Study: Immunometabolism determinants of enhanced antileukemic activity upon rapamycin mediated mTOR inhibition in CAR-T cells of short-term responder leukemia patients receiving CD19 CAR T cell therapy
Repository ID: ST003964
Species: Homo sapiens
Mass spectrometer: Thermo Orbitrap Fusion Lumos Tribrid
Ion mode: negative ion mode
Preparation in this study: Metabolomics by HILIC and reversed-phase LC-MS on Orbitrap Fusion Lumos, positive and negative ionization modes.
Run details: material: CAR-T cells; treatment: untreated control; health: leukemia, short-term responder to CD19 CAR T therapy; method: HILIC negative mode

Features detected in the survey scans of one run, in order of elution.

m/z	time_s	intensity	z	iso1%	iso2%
96.9610	752	2.1e5	-	-	-
116.9830	752	4.7e4	-	-	-
114.0277	753	3.4e5	-	-	-
610.8007	753	1.8e5	-	-	-
291.0836	753	4.6e4	-	-	-
279.0147	754	5.0e4	-	-	-
416.8506	754	4.3e4	-	-	-
155.0018	755	5.0e5	-	-	-
113.0214	755	2.9e5	-	-	-
436.8283	755	1.2e5	-	-	-
191.0095	755	7.7e4	-	-	-
304.0611	755	7.7e4	-	-	-
432.8569	755	5.8e4	-	-	-
168.9908	756	4.2e5	-	-	-
75.0088	756	2.9e5	-	-	-
210.9625	756	2.5e5	-	-	-
510.8594	756	2.3e5	-	-	-
428.8476	756	1.4e5	-	-	-
266.9677	756	1.1e5	-	-	-
608.8373	756	8.1e4	-	-	-
316.9097	756	4.9e4	-	-	-
194.9008	756	4.5e4	-	-	-
448.8161	756	4.4e4	-	-	-
330.8800	756	4.4e4	-	-	-
114.9207	756	4.2e4	-	-	-
420.0218	756	8.4e4	-	-	-
72.9931	757	1.2e5	-	-	-
123.9021	757	1.0e5	-	-	-
159.9654	757	9.6e4	-	-	-
322.0447	758	3.5e5	1	11	-
212.9711	758	1.4e5	-	-	-
195.0340	758	1.2e5	-	-	-
446.8205	758	1.0e5	-	-	-
526.8249	758	9.5e4	-	-	-
88.0405	758	6.9e4	-	-	-
225.0994	758	5.4e4	-	-	-
230.0072	758	4.7e4	-	-	-
624.8023	758	4.5e4	-	-	-
414.8870	758	4.2e4	-	-	-
88.0484	758	5.5e4	-	-	-
131.0350	758	5.2e4	-	-	-
316.9675	759	1.3e5	-	-	-
158.0096	759	4.6e4	-	-	-
194.0387	759	5.4e5	-	-	-
133.0143	759	4.9e5	-	-	-
115.0401	759	2.4e5	-	-	-
289.0679	759	2.0e5	1	13	-
325.1845	759	1.5e5	-	-	-
166.9752	759	1.3e5	-	-	-
271.0573	759	1.3e5	-	-	-
255.9129	759	1.1e5	-	-	-
296.8949	759	1.0e5	-	-	-
534.8052	759	7.7e4	-	-	-
460.0280	759	7.7e4	-	-	-
232.9025	759	6.5e4	-	-	-
158.9392	759	5.2e4	-	-	-
454.8387	759	5.2e4	-	-	-
274.8723	759	5.2e4	-	-	-
387.0451	759	4.3e4	-	-	-
468.8020	759	4.1e4	-	-	-
114.0277	760	4.5e5	1	6	-
434.8645	760	3.2e5	-	-	-
88.9881	760	2.5e5	-	-	-
330.8705	760	1.5e5	-	-	-
103.0038	760	1.5e5	-	-	-
394.8465	760	1.3e5	-	-	-
191.0119	760	1.2e5	-	-	-
191.0301	760	1.1e5	-	-	-
179.0382	760	9.4e4	-	-	-
256.9100	760	8.1e4	-	-	-
356.8618	760	7.5e4	-	-	-
348.8433	760	7.2e4	-	-	-
339.2002	760	7.1e4	1	24	-
245.9840	760	5.7e4	-	-	-
346.8430	760	5.3e4	-	-	-
548.8073	760	4.4e4	-	-	-
287.9943	761	3.8e5	1	19	-
113.0214	761	3.5e5	-	-	-
116.9286	761	1.8e5	-	-	-
142.0203	761	1.8e5	-	-	-
173.0093	761	1.4e5	-	-	-
312.9425	761	1.4e5	-	-	-
318.8769	761	1.1e5	-	-	-
630.8191	761	8.2e4	-	-	-
312.8600	761	7.3e4	-	-	-
177.0343	761	7.3e4	-	-	-
352.8904	761	7.0e4	-	-	-
243.8636	761	6.1e4	-	-	-
297.1531	761	6.0e4	-	-	-
540.0541	761	4.8e4	-	-	-
125.9001	761	4.5e4	-	-	-
117.0194	761	2.7e5	-	-	-
193.0242	761	2.1e5	-	-	-
85.0044	761	2.0e5	-	-	-
129.0194	761	1.1e5	-	-	-
191.0098	761	1.1e5	-	-	-
267.0657	761	4.7e4	-	-	-
176.9268	761	4.7e4	-	-	-
256.9177	761	4.3e4	-	-	-
314.8804	762	2.4e5	-	-	-
